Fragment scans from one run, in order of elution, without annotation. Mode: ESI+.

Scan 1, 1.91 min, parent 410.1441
peak_mz  Abund
393.169  26
393.130  100
393.091  26
375.118  53
365.135  89
365.098  24
351.115  34
348.110  22
347.123  50
333.108  20

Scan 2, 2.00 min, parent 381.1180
peak_mz  Abund
364.102  15
363.155  38
363.117  100
345.106  30
336.106  16
335.123  57
321.108  28
319.127  16
317.110  25
303.096  15

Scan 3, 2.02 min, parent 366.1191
peak_mz  Abund
349.139  100
349.101  87
331.128  25
331.088  21
322.127  16
321.143  29
321.107  58
307.128  21
303.131  15
303.094  22

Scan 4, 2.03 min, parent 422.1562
peak_mz  Abund
405.168  26
405.127  100
391.115  18
387.120  40
377.136  66
363.120  31
361.136  19
359.123  35
345.108  23
331.125  17

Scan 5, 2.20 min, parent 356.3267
peak_mz  Abund
338.123  55
338.086  24
320.112  24
310.125  17
310.093  16
296.112  14
292.116  19
292.080  13
274.107  11
130.158  100

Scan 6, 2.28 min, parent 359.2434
peak_mz  Abund
341.149  68
341.111  100
331.128  94
315.134  55
313.107  80
299.100  46
295.101  59
271.098  42
267.102  39
213.091  36

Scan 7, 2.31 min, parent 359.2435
peak_mz  Abund
341.144  56
341.109  100
331.129  58
315.134  32
313.114  69
299.132  27
299.098  30
295.100  29
285.115  36
267.103  28

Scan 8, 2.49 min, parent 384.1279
peak_mz  Abund
384.128  41
366.156  55
366.120  100
352.100  26
348.145  22
348.109  50
338.125  53
324.105  28
320.114  48
306.099  26

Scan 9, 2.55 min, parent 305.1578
peak_mz  Abund
305.154  100
287.139  2
287.101  2
277.117  2
273.121  1
263.101  1
261.125  1
260.090  1
259.106  1

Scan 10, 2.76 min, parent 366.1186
peak_mz  Abund
350.125  18
349.178  18
349.140  100
349.103  25
335.125  34
331.128  23
321.145  30
321.108  20
307.129  25
289.119  16

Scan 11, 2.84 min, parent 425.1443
peak_mz  Abund
425.145  100
407.185  13
407.145  65
393.128  28
389.132  29
379.154  28
375.118  15
365.134  23
361.138  21
347.123  16

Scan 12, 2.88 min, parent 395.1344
peak_mz  Abund
377.172  42
377.134  100
363.157  16
363.119  33
359.123  25
349.139  51
335.123  29
331.126  28
321.107  18
317.110  19

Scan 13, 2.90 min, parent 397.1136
peak_mz  Abund
380.173  76
380.130  100
366.115  27
362.161  25
362.125  48
352.140  46
338.125  30
334.129  43
334.093  22
320.114  31

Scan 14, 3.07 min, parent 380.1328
peak_mz  Abund
380.129  100
363.157  94
363.119  50
362.127  23
349.142  34
335.163  24
335.126  36
321.146  21
321.114  22
266.181  20

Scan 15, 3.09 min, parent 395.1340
peak_mz  Abund
377.174  72
377.133  100
363.156  19
363.120  39
359.120  24
349.139  44
345.108  16
335.124  36
331.126  26
317.111  22

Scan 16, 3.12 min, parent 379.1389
peak_mz  Abund
362.121  13
361.177  23
361.140  100
347.164  19
347.124  34
343.123  16
334.126  15
333.143  41
319.129  33
317.149  14

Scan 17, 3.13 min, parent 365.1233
peak_mz  Abund
347.156  90
347.127  100
337.141  23
333.146  36
333.109  36
329.112  23
319.166  22
319.129  59
305.113  36
301.114  22

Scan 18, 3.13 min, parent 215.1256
peak_mz  Abund
215.124  100
197.095  1
187.111  2
187.074  2
173.095  1
171.116  1
169.101  1
159.116  1
159.080  1
114.091  1

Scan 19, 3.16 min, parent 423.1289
peak_mz  Abund
423.126  100
405.168  35
405.120  27
391.153  14
387.157  12
387.110  10
377.177  10
377.132  18
363.117  14
359.120  13

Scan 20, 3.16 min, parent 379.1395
peak_mz  Abund
361.176  34
361.137  100
361.097  18
347.159  16
347.122  47
333.142  46
319.126  32
317.145  16
315.129  17
305.112  17

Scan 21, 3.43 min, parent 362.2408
peak_mz  Abund
362.240  100
345.145  1

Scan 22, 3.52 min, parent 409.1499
peak_mz  Abund
409.155  100
391.195  12
391.149  44
377.134  20
373.135  15
363.157  24
359.121  10
349.138  16
345.140  12
331.126  13

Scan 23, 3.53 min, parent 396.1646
peak_mz  Abund
379.154  100
365.136  62
361.138  34
352.140  30
351.161  52
347.124  30
337.141  45
333.142  37
323.128  32
319.130  29

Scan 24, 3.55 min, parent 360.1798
peak_mz  Abund
360.182  100
342.175  2
342.139  5
342.101  2
332.156  2
332.115  2
314.143  3
314.106  3
300.120  1
296.133  1

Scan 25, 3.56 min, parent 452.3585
peak_mz  Abund
452.357  100
434.191  13
434.136  15
420.125  8
416.129  8
406.150  12
392.131  8
388.138  10
374.122  7
346.131  8

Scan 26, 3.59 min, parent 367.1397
peak_mz  Abund
349.177  30
349.138  100
335.160  19
335.123  63
321.142  57
317.113  22
307.128  46
303.123  29
293.113  24
289.120  19

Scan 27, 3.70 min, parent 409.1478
peak_mz  Abund
409.154  100
391.147  43
377.134  22
373.133  15
363.155  22
359.122  11
349.139  20
345.136  16
335.123  12
331.124  15

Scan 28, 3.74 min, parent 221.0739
peak_mz  Abund
221.074  100
215.049  3
211.054  2
201.033  1
197.038  1
193.100  1
187.054  1
176.106  1
165.046  1
164.040  7

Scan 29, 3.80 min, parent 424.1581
peak_mz  Abund
407.191  71
407.138  100
393.128  54
389.125  43
379.150  59
365.136  64
361.129  50
351.158  44
347.119  45
327.238  64

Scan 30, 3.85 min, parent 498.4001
peak_mz  Abund
491.875  85
480.150  100
471.853  91
469.148  94
439.264  89
373.161  88
280.716  81
270.303  94
230.120  84
172.165  86

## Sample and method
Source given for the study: environmental samples
Instrument: Q Exactive
Run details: material: deep seawater dissolved organic matter; setting: GOSHIP cruise, Pacific, deep water (>500 m)
Study: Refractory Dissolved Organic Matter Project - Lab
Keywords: dissolved organic matter
